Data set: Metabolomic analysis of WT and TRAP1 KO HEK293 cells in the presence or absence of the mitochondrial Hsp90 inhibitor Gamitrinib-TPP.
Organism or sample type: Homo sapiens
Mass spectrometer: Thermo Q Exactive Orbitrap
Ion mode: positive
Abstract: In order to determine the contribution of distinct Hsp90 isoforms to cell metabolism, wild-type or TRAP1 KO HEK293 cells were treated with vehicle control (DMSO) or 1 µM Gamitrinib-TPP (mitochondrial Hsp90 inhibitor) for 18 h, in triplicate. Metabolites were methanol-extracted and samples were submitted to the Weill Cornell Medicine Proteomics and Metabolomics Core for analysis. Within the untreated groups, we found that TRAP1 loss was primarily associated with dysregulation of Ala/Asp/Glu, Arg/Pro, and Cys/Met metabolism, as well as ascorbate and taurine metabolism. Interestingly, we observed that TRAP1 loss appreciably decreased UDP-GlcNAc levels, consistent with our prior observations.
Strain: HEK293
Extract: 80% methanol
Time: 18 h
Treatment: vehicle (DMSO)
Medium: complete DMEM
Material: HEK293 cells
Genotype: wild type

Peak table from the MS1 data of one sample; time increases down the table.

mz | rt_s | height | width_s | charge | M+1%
241.079 | 721 | 5.5e4 | 12 | - | -
507.111 | 721 | 3.5e4 | 12 | - | -
218.125 | 721 | 2.9e4 | 23 | - | -
216.066 | 721 | 2.8e4 | 15 | - | -
182.032 | 721 | 2.8e4 | 35 | - | -
156.083 | 721 | 2.7e4 | 14 | - | -
485.130 | 721 | 2.7e4 | 12 | - | -
157.134 | 721 | 2.5e4 | 41 | - | -
129.139 | 721 | 2.5e4 | 30 | - | -
150.113 | 721 | 2.2e4 | 428 | - | -
197.991 | 721 | 2.1e4 | 6 | - | -
164.055 | 723 | 1.5e5 | 16 | - | -
332.095 | 723 | 1.3e5 | 14 | 1 | 16
228.037 | 723 | 6.4e4 | 25 | - | -
156.964 | 723 | 4.7e4 | 19 | - | -
320.065 | 723 | 4.3e4 | 15 | - | -
108.068 | 723 | 3.0e4 | 40 | - | -
405.199 | 723 | 2.8e4 | 23 | - | -
166.054 | 723 | 2.6e4 | 52 | - | -
403.014 | 723 | 2.6e4 | 14 | - | -
522.203 | 723 | 2.0e4 | 20 | - | -
529.093 | 723 | 2.0e4 | 6 | - | -
239.149 | 723 | 1.8e4 | 29 | - | -
153.102 | 723 | 1.7e4 | 26 | - | -
324.045 | 724 | 2.2e5 | 13 | 1 | 12
263.061 | 724 | 1.2e5 | 15 | - | -
138.055 | 724 | 1.1e5 | 16 | - | -
346.028 | 724 | 7.9e4 | 14 | - | -
302.063 | 724 | 5.9e4 | 16 | - | -
168.066 | 724 | 4.0e4 | 19 | - | -
264.014 | 724 | 3.0e4 | 20 | - | -
319.016 | 724 | 2.7e4 | 11 | - | -
285.043 | 724 | 2.2e4 | 15 | - | -
288.058 | 724 | 2.2e4 | 16 | - | -
125.082 | 724 | 1.9e4 | 24 | - | -
265.059 | 724 | 1.7e4 | 6 | - | -
169.058 | 725 | 2.2e5 | 19 | - | -
193.095 | 725 | 9.3e4 | 15 | - | -
175.119 | 725 | 5.9e4 | 29 | - | -
281.030 | 725 | 4.7e4 | 16 | - | -
236.073 | 725 | 3.7e4 | 17 | - | -
106.086 | 725 | 3.5e4 | 146 | - | -
193.002 | 725 | 2.6e4 | 29 | - | -
308.065 | 725 | 2.4e4 | 13 | - | -
198.097 | 725 | 2.3e4 | 15 | - | -
156.071 | 725 | 1.8e4 | 10 | - | -
178.059 | 726 | 3.7e4 | 15 | - | -
122.081 | 726 | 2.9e4 | 34 | - | -
393.297 | 728 | 6.8e4 | 29 | - | -
329.008 | 728 | 5.8e4 | 26 | - | -
406.985 | 728 | 3.2e4 | 23 | - | -
159.169 | 728 | 3.1e4 | 31 | - | -
290.085 | 728 | 3.0e4 | 15 | - | -
86.024 | 728 | 1.9e4 | 14 | - | -
80.948 | 729 | 5.6e4 | 15 | - | -
204.134 | 729 | 5.4e4 | 21 | - | -
322.910 | 729 | 4.4e4 | 14 | - | -
268.103 | 729 | 3.5e4 | 28 | - | -
206.027 | 729 | 2.9e4 | 26 | - | -
319.161 | 729 | 2.8e4 | 10 | - | -
304.088 | 729 | 2.8e4 | 13 | - | -
294.090 | 729 | 2.3e4 | 21 | - | -
183.975 | 729 | 2.3e4 | 11 | - | -
82.945 | 729 | 2.0e4 | 10 | - | -
424.996 | 729 | 1.9e4 | 10 | - | -
351.187 | 729 | 1.8e4 | 9 | - | -
190.118 | 729 | 1.7e4 | 9 | - | -
232.140 | 730 | 2.1e5 | 17 | 1 | 11
142.948 | 730 | 5.4e4 | 19 | - | -
282.035 | 730 | 3.2e4 | 10 | - | -
164.930 | 730 | 3.0e4 | 19 | - | -
222.005 | 730 | 2.8e4 | 21 | - | -
247.004 | 730 | 2.1e4 | 14 | - | -
100.051 | 730 | 1.8e4 | 26 | - | -
220.925 | 730 | 1.8e4 | 15 | - | -
186.995 | 730 | 1.7e4 | 13 | - | -
128.954 | 732 | 2.3e5 | 17 | - | -
216.985 | 732 | 1.3e5 | 11 | - | -
260.053 | 732 | 8.7e4 | 14 | - | -
104.992 | 732 | 7.2e4 | 26 | - | -
144.928 | 732 | 4.6e4 | 14 | - | -
378.069 | 732 | 2.8e4 | 9 | - | -
272.980 | 732 | 2.6e4 | 9 | - | -
146.019 | 732 | 2.6e4 | 18 | - | -
168.946 | 732 | 1.9e4 | 12 | - | -
257.074 | 732 | 1.8e4 | 8 | - | -
290.146 | 733 | 9.0e4 | 14 | - | -
298.101 | 733 | 7.3e4 | 13 | - | -
284.086 | 733 | 3.2e4 | 13 | - | -
238.967 | 733 | 2.8e4 | 9 | - | -
242.001 | 734 | 8.7e4 | 9 | - | -
195.003 | 734 | 8.7e4 | 11 | - | -
231.041 | 734 | 4.1e4 | 9 | - | -
403.085 | 734 | 3.5e4 | 8 | - | -
392.032 | 734 | 2.9e4 | 6 | - | -
277.046 | 734 | 2.1e4 | 8 | - | -
298.976 | 734 | 2.1e4 | 8 | - | -
152.082 | 734 | 2.1e4 | 32 | - | -
232.959 | 734 | 1.9e4 | 8 | - | -
314.075 | 734 | 1.9e4 | 8 | - | -
304.161 | 735 | 1.3e5 | 13 | - | -
255.064 | 735 | 9.3e4 | 14 | - | -
235.993 | 735 | 9.1e4 | 9 | - | -
289.079 | 735 | 6.7e4 | 11 | - | -
381.103 | 735 | 5.1e4 | 13 | - | -
227.064 | 735 | 5.0e4 | 6 | - | -
417.049 | 735 | 4.2e4 | 6 | - | -
395.067 | 735 | 3.0e4 | 6 | - | -
261.051 | 735 | 2.5e4 | 9 | - | -
257.975 | 735 | 2.3e4 | 5 | - | -
280.028 | 735 | 2.0e4 | 8 | - | -
209.059 | 737 | 2.1e5 | 14 | - | -
267.038 | 737 | 1.2e5 | 8 | - | -
239.069 | 737 | 1.1e5 | 13 | - | -
214.011 | 737 | 9.5e4 | 10 | - | -
277.139 | 737 | 8.8e4 | 15 | - | -
262.139 | 737 | 5.8e4 | 10 | - | -
289.020 | 737 | 3.6e4 | 5 | - | -
190.047 | 737 | 2.5e4 | 11 | - | -
219.134 | 737 | 2.1e4 | 11 | - | -
118.123 | 737 | 1.8e4 | 29 | - | -
136.048 | 738 | 1.4e5 | 22 | - | -
312.002 | 738 | 1.1e5 | 9 | - | -
431.055 | 738 | 9.6e4 | 7 | - | -
261.120 | 738 | 7.8e4 | 31 | - | -
406.038 | 738 | 6.1e4 | 6 | - | -
417.091 | 738 | 5.5e4 | 9 | - | -
139.050 | 738 | 4.9e4 | 436 | - | -
267.097 | 738 | 4.3e4 | 12 | - | -
453.037 | 738 | 3.3e4 | 5 | - | -
428.020 | 738 | 2.9e4 | 5 | - | -
159.076 | 738 | 2.6e4 | 12 | - | -
247.140 | 738 | 2.5e4 | 9 | - | -
140.011 | 738 | 2.3e4 | 13 | - | -
140.082 | 738 | 2.3e4 | 24 | - | -
263.028 | 738 | 2.2e4 | 5 | - | -
259.092 | 738 | 2.1e4 | 9 | - | -
302.080 | 738 | 1.8e4 | 6 | - | -
206.085 | 738 | 1.7e4 | 10 | - | -
237.996 | 739 | 1.9e5 | 25 | - | -
176.055 | 739 | 1.4e5 | 15 | - | -
478.074 | 739 | 4.2e4 | 9 | - | -
250.092 | 739 | 3.2e4 | 11 | - | -
253.970 | 739 | 3.1e4 | 7 | - | -
207.078 | 739 | 2.9e4 | 20 | - | -
492.126 | 740 | 2.1e5 | 11 | 1 | 20
187.071 | 740 | 1.0e5 | 12 | - | -
505.027 | 740 | 9.3e4 | 9 | - | -
409.073 | 740 | 9.0e4 | 10 | - | -
191.066 | 740 | 7.3e4 | 16 | - | -
223.083 | 740 | 5.8e4 | 11 | - | -
160.097 | 740 | 2.8e4 | 433 | - | -
164.107 | 740 | 2.7e4 | 35 | - | -
123.100 | 740 | 2.5e4 | 79 | - | -
173.165 | 740 | 2.4e4 | 18 | - | -
127.112 | 740 | 2.2e4 | 24 | - | -
141.091 | 740 | 1.9e4 | 32 | - | -
456.092 | 742 | 1.5e5 | 12 | - | -
194.118 | 742 | 1.4e5 | 485 | - | -
467.043 | 742 | 1.2e5 | 18 | - | -
678.078 | 742 | 6.8e4 | 17 | - | -
667.127 | 742 | 4.9e4 | 12 | - | -
186.034 | 742 | 4.8e4 | 66 | - | -
681.179 | 742 | 4.8e4 | 12 | - | -
175.054 | 742 | 3.8e4 | 18 | - | -
280.102 | 742 | 3.3e4 | 17 | - | -
508.100 | 742 | 2.9e4 | 7 | - | -
275.258 | 742 | 2.4e4 | 17 | - | -
304.175 | 742 | 2.4e4 | 425 | - | -
236.029 | 742 | 2.3e4 | 13 | - | -
161.092 | 742 | 2.3e4 | 28 | - | -
198.087 | 742 | 2.3e4 | 15 | - | -
353.062 | 742 | 2.1e4 | 6 | - | -
115.050 | 742 | 1.7e4 | 16 | - | -
461.035 | 743 | 6.9e4 | 16 | - | -
227.060 | 743 | 6.2e4 | 11 | - | -
716.063 | 743 | 5.9e4 | 7 | - | -
676.070 | 743 | 5.4e4 | 13 | - | -
868.133 | 743 | 5.3e4 | 11 | - | -
136.089 | 743 | 4.3e4 | 35 | - | -
343.164 | 743 | 4.1e4 | 7 | - | -
434.162 | 743 | 3.9e4 | 6 | - | -
70.455 | 743 | 3.4e4 | 7 | - | -
158.045 | 743 | 3.4e4 | 12 | - | -
158.118 | 743 | 3.2e4 | 43 | - | -
170.118 | 743 | 3.2e4 | 38 | - | -
88.021 | 743 | 3.0e4 | 9 | - | -
235.022 | 743 | 2.8e4 | 9 | - | -
465.110 | 743 | 2.5e4 | 10 | - | -
878.160 | 743 | 2.4e4 | 8 | - | -
204.123 | 743 | 2.2e4 | 236 | - | -
212.057 | 744 | 2.0e5 | 13 | - | -
212.026 | 744 | 1.2e5 | 13 | - | -
224.073 | 744 | 8.2e4 | 16 | - | -
185.071 | 744 | 6.7e4 | 20 | - | -
220.082 | 744 | 5.0e4 | 28 | - | -
138.066 | 744 | 4.7e4 | 433 | - | -
156.102 | 744 | 3.6e4 | 422 | - | -
225.134 | 744 | 3.4e4 | 12 | - | -
152.022 | 744 | 2.8e4 | 15 | - | -
332.043 | 744 | 2.7e4 | 17 | - | -
159.065 | 744 | 2.6e4 | 25 | - | -
166.026 | 744 | 2.5e4 | 16 | - | -
228.232 | 744 | 2.5e4 | 30 | - | -
645.146 | 745 | 2.3e5 | 12 | 1 | 19
257.042 | 745 | 1.2e5 | 13 | - | -
519.127 | 745 | 8.7e4 | 18 | - | -
263.050 | 745 | 8.1e4 | 15 | - | -
142.026 | 745 | 7.1e4 | 26 | - | -
325.043 | 745 | 6.9e4 | 15 | - | -
79.021 | 745 | 5.7e4 | 452 | - | -
745.148 | 745 | 5.4e4 | 7 | - | -
889.112 | 745 | 5.4e4 | 12 | - | -
125.000 | 745 | 5.1e4 | 20 | - | -
239.031 | 745 | 4.3e4 | 12 | - | -
850.665 | 745 | 3.8e4 | 5 | - | -
672.068 | 745 | 3.7e4 | 10 | - | -
650.620 | 745 | 3.7e4 | 7 | - | -
772.604 | 745 | 2.9e4 | 6 | - | -
202.144 | 745 | 2.5e4 | 25 | - | -
224.128 | 745 | 2.4e4 | 26 | - | -
340.028 | 746 | 2.4e5 | 20 | 1 | 14
122.995 | 746 | 1.2e5 | 7 | - | -
241.049 | 746 | 8.0e4 | 57 | - | -
645.105 | 746 | 7.8e4 | 8 | - | -
275.051 | 746 | 6.5e4 | 15 | - | -
756.139 | 746 | 6.3e4 | 10 | - | -
761.613 | 746 | 6.1e4 | 7 | - | -
856.181 | 746 | 5.3e4 | 11 | - | -
316.065 | 746 | 4.3e4 | 15 | - | -
320.021 | 746 | 4.0e4 | 15 | - | -
264.040 | 746 | 3.9e4 | 25 | - | -
231.988 | 746 | 3.4e4 | 20 | - | -
315.058 | 746 | 3.2e4 | 15 | - | -
275.039 | 746 | 2.9e4 | 15 | - | -
166.107 | 746 | 2.9e4 | 424 | - | -
867.132 | 748 | 2.4e5 | 12 | - | -
343.112 | 748 | 1.9e5 | 11 | - | -
750.623 | 748 | 7.3e4 | 10 | - | -
123.979 | 748 | 7.3e4 | 13 | - | -
856.140 | 748 | 6.9e4 | 7 | - | -
165.006 | 748 | 5.4e4 | 12 | - | -
455.075 | 748 | 5.4e4 | 12 | - | -
133.074 | 748 | 5.2e4 | 16 | - | -
126.074 | 748 | 4.9e4 | 307 | - | -
415.149 | 748 | 4.6e4 | 8 | - | -
146.081 | 748 | 4.3e4 | 395 | - | -
167.045 | 748 | 4.0e4 | 12 | - | -
367.998 | 748 | 3.8e4 | 8 | - | -
452.133 | 748 | 3.4e4 | 10 | - | -
861.657 | 748 | 3.4e4 | 6 | - | -
141.066 | 748 | 3.2e4 | 430 | - | -
174.113 | 748 | 3.0e4 | 59 | - | -
325.102 | 749 | 2.5e5 | 12 | - | -
194.033 | 749 | 2.4e5 | 13 | - | -
639.072 | 749 | 2.4e5 | 11 | 1 | 15
483.045 | 749 | 2.1e5 | 13 | - | -
249.999 | 749 | 1.7e5 | 20 | - | -
194.085 | 749 | 1.4e5 | 15 | - | -
184.048 | 749 | 9.1e4 | 8 | - | -
276.155 | 749 | 8.2e4 | 18 | - | -
850.107 | 749 | 7.8e4 | 12 | - | -
178.053 | 749 | 6.6e4 | 13 | - | -
441.145 | 749 | 5.3e4 | 11 | - | -
405.068 | 749 | 5.0e4 | 10 | - | -
70.456 | 749 | 4.9e4 | 7 | - | -
606.144 | 749 | 4.9e4 | 12 | - | -
667.087 | 749 | 4.6e4 | 10 | - | -
160.043 | 749 | 4.4e4 | 10 | - | -
293.097 | 749 | 3.9e4 | 7 | - | -
416.117 | 749 | 3.9e4 | 13 | - | -
126.077 | 749 | 3.8e4 | 104 | - | -
124.059 | 749 | 3.8e4 | 425 | - | -
473.140 | 749 | 3.3e4 | 7 | - | -
231.124 | 749 | 3.2e4 | 6 | - | -
610.184 | 749 | 3.1e4 | 36 | - | -
292.158 | 749 | 3.1e4 | 11 | - | -
154.061 | 749 | 3.0e4 | 104 | - | -
217.129 | 749 | 2.9e4 | 12 | - | -
172.097 | 749 | 2.9e4 | 104 | - | -
87.055 | 749 | 2.6e4 | 32 | - | -
98.000 | 749 | 2.6e4 | 10 | - | -
408.108 | 749 | 2.5e4 | 17 | - | -
224.088 | 749 | 2.2e4 | 47 | - | -
247.047 | 749 | 2.2e4 | 10 | - | -
249.054 | 750 | 1.7e5 | 10 | - | -
122.995 | 750 | 6.9e4 | 6 | - | -
520.202 | 750 | 6.7e4 | 10 | - | -
199.181 | 750 | 6.7e4 | 21 | - | -
394.193 | 750 | 6.4e4 | 10 | - | -
869.095 | 750 | 4.8e4 | 11 | - | -
520.253 | 750 | 4.3e4 | 13 | - | -
315.079 | 750 | 3.6e4 | 10 | - | -
373.322 | 750 | 3.0e4 | 35 | - | -
124.024 | 750 | 2.9e4 | 20 | - | -
826.190 | 750 | 2.5e4 | 5 | - | -
324.059 | 751 | 6.0e4 | 16 | - | -
491.032 | 751 | 4.5e4 | 12 | - | -
337.193 | 751 | 3.6e4 | 11 | - | -
168.123 | 751 | 3.6e4 | 392 | - | -
75.055 | 751 | 3.3e4 | 394 | - | -
134.081 | 751 | 3.2e4 | 20 | - | -
271.036 | 751 | 3.0e4 | 11 | - | -
203.183 | 751 | 2.6e4 | 16 | - | -
202.107 | 751 | 2.0e4 | 389 | - | -
291.155 | 753 | 2.6e5 | 13 | - | -
235.092 | 753 | 1.5e5 | 12 | - | -
615.154 | 753 | 1.4e5 | 11 | 1 | 24
230.140 | 753 | 1.3e5 | 217 | - | -
616.045 | 753 | 5.1e4 | 9 | - | -
188.128 | 753 | 3.8e4 | 427 | - | -
259.190 | 753 | 3.3e4 | 422 | - | -
152.082 | 753 | 2.9e4 | 144 | - | -
127.061 | 753 | 2.8e4 | 38 | - | -
244.093 | 753 | 2.8e4 | 9 | - | -
293.182 | 753 | 2.4e4 | 12 | - | -
322.016 | 753 | 2.2e4 | 7 | - | -
189.123 | 753 | 2.0e4 | 10 | - | -
274.274 | 753 | 1.8e4 | 137 | - | -
173.140 | 753 | 1.7e4 | 7 | - | -
126.022 | 754 | 2.3e5 | 6 | - | -
137.046 | 754 | 1.5e5 | 14 | - | -
258.110 | 754 | 1.3e5 | 9 | - | -
129.066 | 754 | 1.2e5 | 10 | - | -
175.119 | 754 | 1.1e5 | 7 | - | -
133.061 | 754 | 9.6e4 | 6 | - | -
405.009 | 754 | 9.5e4 | 14 | - | -
180.087 | 754 | 8.8e4 | 51 | - | -
170.058 | 754 | 8.7e4 | 6 | - | -
245.113 | 754 | 5.9e4 | 5 | - | -
238.092 | 754 | 4.8e4 | 29 | - | -
159.077 | 754 | 4.6e4 | 5 | - | -
131.082 | 754 | 4.3e4 | 427 | - | -
182.081 | 754 | 3.7e4 | 16 | - | -
830.155 | 754 | 3.2e4 | 11 | - | -
273.144 | 754 | 3.2e4 | 9 | - | -
72.081 | 754 | 3.0e4 | 235 | - | -
145.097 | 754 | 2.8e4 | 10 | - | -
872.089 | 754 | 2.8e4 | 10 | - | -
179.049 | 754 | 2.7e4 | 12 | - | -
218.139 | 754 | 2.3e4 | 11 | - | -
239.149 | 754 | 2.3e4 | 36 | - | -
76.076 | 754 | 2.1e4 | 43 | - | -
422.036 | 755 | 1.4e5 | 15 | 1 | 12
176.103 | 755 | 1.2e5 | 7 | - | -
841.106 | 755 | 1.1e5 | 10 | 1 | 31
335.073 | 755 | 9.8e4 | 14 | - | -
256.007 | 755 | 7.7e4 | 23 | - | -
162.112 | 755 | 7.5e4 | 10 | - | -
330.073 | 755 | 6.6e4 | 20 | - | -
106.050 | 755 | 6.5e4 | 7 | - | -
132.066 | 755 | 6.4e4 | 73 | - | -
661.054 | 755 | 4.9e4 | 12 | - | -
140.107 | 755 | 4.7e4 | 431 | - | -
350.228 | 755 | 4.6e4 | 17 | - | -
267.038 | 755 | 3.9e4 | 7 | - | -
510.027 | 755 | 3.5e4 | 15 | - | -
111.092 | 755 | 3.3e4 | 135 | - | -
143.082 | 755 | 3.3e4 | 389 | - | -
596.163 | 755 | 2.9e4 | 12 | - | -
417.091 | 755 | 2.9e4 | 6 | - | -
331.147 | 755 | 2.8e4 | 9 | - | -
155.082 | 755 | 2.8e4 | 157 | - | -
282.100 | 755 | 2.6e4 | 9 | - | -
404.023 | 755 | 2.1e4 | 5 | - | -
161.092 | 755 | 2.1e4 | 10 | - | -
164.107 | 755 | 2.0e4 | 10 | - | -
186.185 | 755 | 1.9e4 | 10 | - | -
863.087 | 756 | 5.7e4 | 10 | - | -
128.954 | 756 | 3.4e4 | 7 | - | -
282.118 | 756 | 3.0e4 | 31 | - | -
125.107 | 756 | 2.9e4 | 395 | - | -
226.180 | 756 | 2.1e4 | 126 | - | -
268.103 | 756 | 1.9e4 | 8 | - | -
146.092 | 756 | 1.8e4 | 108 | - | -
450.018 | 757 | 1.7e5 | 14 | 1 | 12
367.117 | 757 | 1.0e5 | 14 | - | -
652.052 | 757 | 1.0e5 | 9 | 1 | 29
407.109 | 757 | 8.0e4 | 13 | - | -
472.001 | 757 | 3.8e4 | 8 | - | -
393.298 | 757 | 3.3e4 | 6 | - | -
140.082 | 757 | 2.1e4 | 389 | - | -
112.087 | 757 | 1.8e4 | 12 | - | -
115.050 | 757 | 1.8e4 | 91 | - | -
164.930 | 759 | 4.8e4 | 6 | - | -
198.168 | 759 | 3.2e4 | 391 | - | -
646.044 | 759 | 2.3e4 | 9 | - | -
148.097 | 759 | 1.9e4 | 345 | - | -
247.094 | 760 | 1.3e5 | 14 | - | -
353.984 | 760 | 8.1e4 | 6 | - | -
216.160 | 760 | 1.8e4 | 293 | - | -
233.042 | 761 | 6.9e4 | 15 | - | -
332.002 | 761 | 5.7e4 | 10 | - | -
379.128 | 761 | 4.4e4 | 13 | - | -
728.047 | 761 | 3.5e4 | 6 | - | -
304.032 | 761 | 2.7e4 | 44 | - | -
371.112 | 761 | 1.9e4 | 10 | - | -
150.055 | 761 | 1.7e4 | 49 | - | -
144.066 | 763 | 2.0e5 | 10 | - | -
168.066 | 763 | 1.4e5 | 10 | - | -
